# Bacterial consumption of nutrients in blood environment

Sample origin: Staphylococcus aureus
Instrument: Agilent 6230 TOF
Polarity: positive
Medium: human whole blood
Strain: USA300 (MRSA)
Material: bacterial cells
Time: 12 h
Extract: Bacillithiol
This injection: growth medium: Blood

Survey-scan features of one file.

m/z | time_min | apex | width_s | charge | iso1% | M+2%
310.204 | 18.43 | 1.8e4 | 336 | - | - | -
278.206 | 18.43 | 1.6e4 | 19 | - | - | -
276.991 | 18.43 | 7.8e3 | 5 | - | - | -
246.122 | 18.44 | 1.4e4 | 170 | - | - | -
142.069 | 18.44 | 1.2e4 | 39 | - | - | -
185.596 | 18.44 | 1.0e4 | 17 | - | - | -
316.976 | 18.44 | 7.8e3 | 14 | - | - | -
185.599 | 18.46 | 1.0e4 | 11 | - | - | -
300.115 | 18.49 | 1.6e4 | 357 | - | - | -
302.970 | 18.49 | 9.8e3 | 10 | - | - | -
276.090 | 18.49 | 9.4e3 | 20 | - | - | -
273.081 | 18.51 | 1.1e4 | 23 | - | - | -
327.125 | 18.51 | 1.0e4 | 8 | - | - | -
200.051 | 18.54 | 1.4e4 | 26 | - | - | -
322.185 | 18.56 | 1.6e4 | 10 | - | - | -
277.105 | 18.56 | 1.1e4 | 43 | - | - | -
291.099 | 18.56 | 1.0e4 | 26 | - | - | -
158.010 | 18.56 | 1.0e4 | 75 | - | - | -
171.090 | 18.58 | 1.9e4 | 17 | - | - | -
233.076 | 18.58 | 1.7e4 | 25 | - | - | -
235.100 | 18.58 | 1.6e4 | 43 | - | - | -
240.122 | 18.58 | 9.5e3 | 18 | - | - | -
199.127 | 18.58 | 8.2e3 | 12 | - | - | -
132.082 | 18.59 | 2.8e4 | 18 | - | - | -
200.007 | 18.59 | 2.0e4 | 24 | - | - | -
92.067 | 18.59 | 1.5e4 | 36 | - | - | -
130.536 | 18.59 | 8.6e3 | 180 | - | - | -
295.208 | 18.61 | 1.8e4 | 81 | - | - | -
173.077 | 18.63 | 4.2e4 | 16 | - | - | -
195.099 | 18.63 | 3.9e4 | 14 | - | - | -
175.038 | 18.63 | 8.9e3 | 13 | - | - | -
329.153 | 18.63 | 8.0e3 | 18 | - | - | -
279.106 | 18.64 | 1.3e4 | 31 | - | - | -
281.122 | 18.64 | 1.1e4 | 13 | - | - | -
212.104 | 18.64 | 9.7e3 | 7 | - | - | -
310.058 | 18.66 | 1.1e4 | 55 | - | - | -
266.105 | 18.68 | 8.6e3 | 19 | - | - | -
115.080 | 18.69 | 1.5e4 | 34 | - | - | -
280.173 | 18.69 | 1.1e4 | 20 | - | - | -
312.150 | 18.69 | 7.9e3 | 42 | - | - | -
291.105 | 18.71 | 9.8e3 | 7 | - | - | -
254.107 | 18.71 | 9.1e3 | 8 | - | - | -
293.127 | 18.73 | 1.7e4 | 13 | - | - | -
232.105 | 18.73 | 1.6e4 | 123 | - | - | -
337.055 | 18.73 | 1.2e4 | 71 | - | - | -
362.982 | 18.73 | 8.1e3 | 21 | - | - | -
182.095 | 18.76 | 2.0e4 | 41 | - | - | -
196.094 | 18.76 | 1.5e4 | 157 | - | - | -
170.073 | 18.76 | 1.4e4 | 16 | - | - | -
252.990 | 18.78 | 9.3e3 | 19 | - | - | -
173.031 | 18.79 | 2.7e4 | 16 | - | - | -
313.159 | 18.81 | 1.0e4 | 12 | - | - | -
199.126 | 18.81 | 8.8e3 | 15 | - | - | -
224.106 | 18.81 | 7.9e3 | 8 | - | - | -
185.595 | 18.83 | 1.1e4 | 10 | - | - | -
142.071 | 18.86 | 1.2e4 | 25 | - | - | -
315.025 | 18.88 | 1.2e4 | 13 | - | - | -
206.155 | 18.89 | 4.7e4 | 187 | - | - | -
192.069 | 18.89 | 1.4e4 | 16 | - | - | -
254.113 | 18.89 | 1.1e4 | 57 | - | - | -
316.977 | 18.89 | 8.0e3 | 14 | - | - | -
159.012 | 18.91 | 2.5e4 | 92 | - | - | -
240.124 | 18.91 | 9.4e3 | 31 | - | - | -
133.559 | 18.91 | 8.4e3 | 256 | - | - | -
322.185 | 18.93 | 1.6e4 | 45 | - | - | -
173.070 | 18.94 | 4.1e4 | 7 | - | - | -
178.122 | 18.94 | 1.0e4 | 20 | - | - | -
113.047 | 18.94 | 9.7e3 | 42 | - | - | -
362.980 | 18.96 | 8.0e3 | 31 | - | - | -
325.153 | 18.96 | 7.8e3 | 14 | - | - | -
92.067 | 18.98 | 1.6e4 | 45 | - | - | -
104.062 | 18.98 | 8.8e3 | 12 | - | - | -
233.074 | 18.99 | 1.7e4 | 8 | - | - | -
241.089 | 19.01 | 3.4e4 | 12 | - | - | -
232.107 | 19.01 | 1.6e4 | 51 | - | - | -
112.553 | 19.01 | 1.6e4 | 80 | - | - | -
206.657 | 19.01 | 1.2e4 | 179 | - | - | -
297.145 | 19.01 | 1.1e4 | 13 | - | - | -
329.158 | 19.01 | 7.9e3 | 50 | - | - | -
293.128 | 19.03 | 1.9e4 | 14 | - | - | -
236.119 | 19.03 | 1.0e4 | 8 | - | - | -
216.086 | 19.03 | 9.7e3 | 33 | - | - | -
189.061 | 19.03 | 9.7e3 | 21 | - | - | -
246.123 | 19.04 | 1.4e4 | 18 | - | - | -
313.997 | 19.04 | 1.2e4 | 14 | - | - | -
302.972 | 19.04 | 1.1e4 | 79 | - | - | -
296.156 | 19.04 | 8.0e3 | 19 | - | - | -
322.190 | 19.06 | 1.6e4 | 14 | - | - | -
270.113 | 19.06 | 1.3e4 | 22 | - | - | -
297.151 | 19.06 | 1.2e4 | 23 | - | - | -
158.010 | 19.06 | 9.6e3 | 49 | - | - | -
210.103 | 19.08 | 2.3e4 | 7 | - | - | -
235.103 | 19.08 | 1.5e4 | 39 | - | - | -
276.092 | 19.08 | 9.4e3 | 25 | - | - | -
115.551 | 19.08 | 7.9e3 | 79 | - | - | -
279.113 | 19.11 | 1.3e4 | 18 | - | - | -
173.077 | 19.13 | 4.2e4 | 6 | - | - | -
173.031 | 19.13 | 2.7e4 | 6 | - | - | -
171.088 | 19.13 | 2.1e4 | 39 | - | - | -
153.073 | 19.13 | 1.1e4 | 222 | - | - | -
212.103 | 19.13 | 9.2e3 | 27 | - | - | -
329.153 | 19.13 | 8.5e3 | 19 | - | - | -
319.139 | 19.13 | 8.3e3 | 109 | - | - | -
215.114 | 19.14 | 2.5e4 | 120 | - | - | -
205.058 | 19.14 | 1.7e4 | 131 | - | - | -
178.119 | 19.14 | 1.0e4 | 17 | - | - | -
115.080 | 19.16 | 1.5e4 | 33 | - | - | -
185.597 | 19.18 | 1.1e4 | 35 | - | - | -
200.051 | 19.19 | 1.3e4 | 6 | - | - | -
270.117 | 19.19 | 1.2e4 | 13 | - | - | -
170.074 | 19.21 | 1.4e4 | 36 | - | - | -
77.509 | 19.21 | 9.2e3 | 443 | - | - | -
252.126 | 19.24 | 1.4e4 | 171 | - | - | -
199.127 | 19.24 | 8.5e3 | 33 | - | - | -
278.215 | 19.26 | 1.7e4 | 42 | - | - | -
305.116 | 19.26 | 1.2e4 | 105 | - | - | -
297.142 | 19.26 | 1.1e4 | 9 | - | - | -
178.123 | 19.26 | 1.0e4 | 9 | - | - | -
279.117 | 19.28 | 1.3e4 | 12 | - | - | -
273.082 | 19.28 | 1.1e4 | 37 | - | - | -
315.029 | 19.28 | 1.1e4 | 27 | - | - | -
277.107 | 19.28 | 1.1e4 | 9 | - | - | -
246.067 | 19.29 | 2.3e4 | 12 | - | - | -
233.075 | 19.29 | 1.9e4 | 23 | - | - | -
235.105 | 19.31 | 1.5e4 | 10 | - | - | -
113.047 | 19.31 | 1.0e4 | 29 | - | - | -
175.038 | 19.31 | 9.7e3 | 19 | - | - | -
280.172 | 19.33 | 1.3e4 | 31 | - | - | -
297.149 | 19.33 | 1.1e4 | 22 | - | - | -
307.117 | 19.34 | 1.6e4 | 85 | - | - | -
224.105 | 19.34 | 8.4e3 | 26 | - | - | -
173.077 | 19.38 | 4.0e4 | 12 | - | - | -
192.073 | 19.38 | 1.1e4 | 11 | - | - | -
212.100 | 19.38 | 8.7e3 | 7 | - | - | -
279.112 | 19.39 | 1.3e4 | 12 | - | - | -
192.068 | 19.39 | 1.3e4 | 18 | - | - | -
240.122 | 19.39 | 1.0e4 | 12 | - | - | -
132.073 | 19.41 | 2.6e4 | 16 | - | - | -
132.102 | 19.41 | 1.9e4 | 15 | - | - | -
281.127 | 19.41 | 1.2e4 | 27 | - | - | -
132.081 | 19.43 | 2.8e4 | 46 | - | - | -
241.093 | 19.44 | 3.5e4 | 39 | - | - | -
223.100 | 19.44 | 2.1e4 | 157 | - | - | -
276.991 | 19.44 | 9.3e3 | 91 | - | - | -
145.007 | 19.44 | 8.0e3 | 34 | - | - | -
325.157 | 19.44 | 8.0e3 | 6 | - | - | -
241.090 | 19.46 | 3.4e4 | 18 | - | - | -
182.096 | 19.48 | 2.1e4 | 25 | - | - | -
285.112 | 19.48 | 1.6e4 | 27 | - | - | -
293.130 | 19.49 | 2.0e4 | 29 | - | - | -
233.078 | 19.49 | 1.6e4 | 4 | - | - | -
178.121 | 19.49 | 1.0e4 | 17 | - | - | -
172.085 | 19.49 | 9.6e3 | 12 | - | - | -
256.112 | 19.49 | 7.7e3 | 21 | - | - | -
315.026 | 19.53 | 1.1e4 | 7 | - | - | -
234.112 | 19.56 | 1.3e4 | 123 | - | - | -
173.077 | 19.58 | 4.2e4 | 14 | - | - | -
321.027 | 19.58 | 8.5e3 | 8 | - | - | -
145.004 | 19.58 | 8.2e3 | 12 | - | - | -
369.065 | 19.58 | 7.9e3 | 65 | - | - | -
173.031 | 19.61 | 2.7e4 | 14 | - | - | -
327.129 | 19.61 | 1.3e4 | 49 | - | - | -
322.190 | 19.63 | 1.6e4 | 18 | - | - | -
240.121 | 19.63 | 9.1e3 | 8 | - | - | -
296.155 | 19.63 | 8.3e3 | 7 | - | - | -
272.099 | 19.64 | 1.2e4 | 42 | - | - | -
296.158 | 19.64 | 9.0e3 | 37 | - | - | -
178.124 | 19.68 | 1.1e4 | 30 | - | - | -
108.549 | 19.68 | 7.9e3 | 51 | - | - | -
263.094 | 19.69 | 2.0e4 | 11 | - | - | -
192.070 | 19.69 | 1.3e4 | 8 | - | - | -
241.088 | 19.71 | 3.2e4 | 7 | - | - | -
150.571 | 19.71 | 8.3e3 | 149 | - | - | -
142.068 | 19.73 | 1.1e4 | 32 | - | - | -
113.046 | 19.73 | 1.0e4 | 7 | - | - | -
240.125 | 19.73 | 1.0e4 | 84 | - | - | -
228.098 | 19.74 | 3.1e4 | 119 | - | - | -
232.103 | 19.74 | 1.6e4 | 18 | - | - | -
262.098 | 19.74 | 1.4e4 | 38 | - | - | -
337.053 | 19.74 | 1.2e4 | 52 | - | - | -
173.069 | 19.76 | 4.0e4 | 5 | - | - | -
229.116 | 19.76 | 2.3e4 | 270 | - | - | -
337.056 | 19.76 | 1.2e4 | 10 | - | - | -
313.159 | 19.76 | 1.2e4 | 84 | - | - | -
132.083 | 19.78 | 3.1e4 | 7 | - | - | -
185.598 | 19.78 | 1.2e4 | 20 | - | - | -
232.151 | 19.78 | 8.9e3 | 11 | - | - | -
223.102 | 19.79 | 2.2e4 | 33 | - | - | -
115.081 | 19.79 | 1.3e4 | 15 | - | - | -
189.065 | 19.79 | 8.4e3 | 6 | - | - | -
241.093 | 19.81 | 3.5e4 | 13 | - | - | -
279.113 | 19.81 | 1.3e4 | 4 | - | - | -
199.128 | 19.83 | 8.2e3 | 24 | - | - | -
246.074 | 19.84 | 2.3e4 | 8 | - | - | -
200.007 | 19.84 | 2.0e4 | 74 | - | - | -
200.052 | 19.84 | 1.4e4 | 10 | - | - | -
281.130 | 19.84 | 1.3e4 | 14 | - | - | -
199.084 | 19.84 | 1.2e4 | 22 | - | - | -
302.973 | 19.84 | 1.1e4 | 33 | - | - | -
329.157 | 19.84 | 9.0e3 | 103 | - | - | -
